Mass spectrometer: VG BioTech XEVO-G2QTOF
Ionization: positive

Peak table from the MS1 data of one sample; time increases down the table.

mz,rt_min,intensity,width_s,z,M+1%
143.036,1.11,3.5e2,4,-,-
174.038,1.12,3.1e2,2,-,-
246.097,1.12,4.8e2,3,-,-
261.038,1.12,2.8e2,1,-,-
113.962,1.12,1.8e2,7,-,-
146.045,1.12,1.6e2,4,-,-
186.077,1.13,2.3e2,3,-,-
202.956,1.13,1.8e2,3,-,-
96.961,1.13,1.5e2,3,-,-
305.028,1.13,1.4e2,2,-,-
344.092,1.13,3.3e2,6,-,-
171.024,1.13,1.8e2,2,-,-
262.086,1.13,1.7e2,4,-,-
131.034,1.13,1.5e2,3,-,-
233.983,1.13,1.2e2,3,-,-
179.981,1.14,1.7e2,5,-,-
97.027,1.14,1.6e2,2,-,-
349.955,1.14,1.5e2,3,-,-
202.951,1.14,4.4e2,3,-,-
264.103,1.14,2.8e2,1,-,-
118.089,1.14,2.4e2,1,-,-
100.039,1.14,2.2e2,2,-,-
210.931,1.14,1.8e2,2,-,-
104.107,1.14,1.3e2,1,-,-
302.063,1.14,2.5e2,1,-,-
168.050,1.14,2.1e2,2,-,-
142.083,1.15,2.9e2,6,-,-
262.097,1.15,1.9e2,6,-,-
169.035,1.15,1.7e2,3,-,-
204.087,1.15,1.6e2,2,-,-
259.122,1.15,1.3e2,2,-,-
126.971,1.15,1.3e2,2,-,-
157.011,1.15,3.8e2,10,-,-
175.023,1.15,2.7e2,2,-,-
202.996,1.15,1.8e2,2,-,-
174.049,1.15,1.3e2,2,-,-
381.071,1.16,3.4e2,5,-,-
166.084,1.16,1.5e2,2,-,-
146.049,1.16,1.5e2,2,-,-
308.137,1.16,1.4e2,6,-,-
143.046,1.16,1.3e2,2,-,-
129.016,1.16,2.6e2,4,-,-
72.080,1.16,2.1e2,5,-,-
142.103,1.16,1.2e2,5,-,-
381.085,1.17,4.0e2,7,-,-
206.098,1.17,2.2e2,2,-,-
139.038,1.17,1.5e2,6,-,-
120.065,1.17,1.5e2,2,-,-
131.070,1.17,1.3e2,6,-,-
246.099,1.17,3.8e2,3,-,-
136.076,1.17,2.7e2,4,-,-
263.025,1.17,2.6e2,3,-,-
174.072,1.17,1.8e2,3,-,-
305.024,1.17,1.5e2,4,-,-
161.042,1.17,1.4e2,6,-,-
151.037,1.17,1.4e2,4,-,-
118.086,1.18,7.5e2,4,-,-
141.960,1.18,4.9e2,4,-,-
202.948,1.18,3.9e2,4,-,-
116.070,1.18,3.4e2,5,-,-
210.926,1.18,2.6e2,10,-,-
130.964,1.18,3.5e2,9,-,-
133.046,1.18,1.9e2,3,-,-
167.089,1.18,1.4e2,4,-,-
333.062,1.18,1.3e2,3,-,-
162.075,1.21,3.9e2,4,-,-
99.044,1.21,1.5e2,2,-,-
256.081,1.22,4.2e2,4,-,-
244.088,1.22,2.9e2,3,-,-
152.056,1.22,7.3e2,4,-,-
124.038,1.22,4.3e2,5,-,-
189.098,1.22,2.6e2,4,-,-
130.086,1.22,1.9e2,4,-,-
98.982,1.23,3.5e2,5,-,-
193.926,1.23,1.6e2,5,-,-
267.057,1.23,1.4e2,5,-,-
146.081,1.23,5.3e2,5,-,-
130.082,1.23,2.1e2,2,-,-
175.023,1.24,1.4e2,6,-,-
198.144,1.24,1.4e2,2,-,-
128.019,1.24,1.3e2,2,-,-
189.040,1.24,5.1e2,4,-,-
174.076,1.24,2.0e2,2,-,-
179.982,1.24,1.7e2,2,-,-
198.149,1.24,1.3e2,2,-,-
133.050,1.24,1.2e2,3,-,-
215.139,1.25,9.2e2,3,1,10
146.092,1.25,6.0e2,4,-,-
128.949,1.25,4.7e2,4,-,-
145.049,1.25,2.8e2,1,-,-
110.008,1.25,2.3e2,2,-,-
130.090,1.25,1.8e2,2,-,-
130.046,1.25,1.3e2,3,-,-
238.092,1.26,3.2e2,4,-,-
152.065,1.26,2.2e2,3,-,-
157.014,1.27,3.9e2,3,-,-
381.080,1.27,3.2e2,2,-,-
277.030,1.27,3.0e2,4,-,-
215.136,1.27,2.9e2,3,-,-
133.048,1.27,2.0e2,9,-,-
